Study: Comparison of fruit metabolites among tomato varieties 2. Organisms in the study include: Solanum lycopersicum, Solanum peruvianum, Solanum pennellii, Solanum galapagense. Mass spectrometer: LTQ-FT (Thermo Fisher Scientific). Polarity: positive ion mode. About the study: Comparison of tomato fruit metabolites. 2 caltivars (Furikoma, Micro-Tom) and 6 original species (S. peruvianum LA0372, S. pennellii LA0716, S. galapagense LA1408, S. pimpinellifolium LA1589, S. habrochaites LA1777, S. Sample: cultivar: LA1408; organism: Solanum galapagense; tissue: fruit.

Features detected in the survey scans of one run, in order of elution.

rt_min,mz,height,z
19.45,359.749,1.6e5,-
19.45,359.742,1.4e5,-
19.45,635.788,1.4e5,-
19.45,269.811,1.4e5,-
19.48,847.418,1.4e6,3
19.48,1270.520,1.1e6,-
19.48,1271.242,6.9e5,1
19.48,1271.444,5.6e5,-
19.48,1483.077,2.9e5,-
19.48,555.286,1.8e5,-
19.48,359.747,1.8e5,-
19.48,295.104,1.4e5,-
19.48,653.417,1.3e5,-
19.51,457.158,4.2e5,-
19.51,1270.843,3.9e5,-
19.51,814.420,1.0e5,-
19.55,832.362,2.1e5,-
19.64,644.325,1.4e5,-
19.70,235.181,3.3e5,-
19.70,339.109,2.1e5,-
19.77,534.787,3.4e6,2
19.77,612.414,2.2e6,1
19.77,1068.574,1.6e6,1
19.77,543.299,1.2e6,2
19.77,594.406,6.7e5,1
19.77,457.159,5.1e5,1
19.77,453.758,3.6e5,-
19.77,780.403,1.9e5,-
19.77,619.214,1.3e5,-
19.80,727.216,1.2e6,1
19.80,612.402,1.4e5,-
19.84,473.204,1.9e5,-
19.88,525.780,3.3e5,2
19.91,554.782,9.9e5,2
19.91,652.409,8.0e5,1
19.91,1108.567,6.2e5,1
19.91,1050.562,1.5e5,1
19.91,563.297,1.0e5,2
19.94,599.199,2.7e6,1
20.00,533.777,5.8e5,2
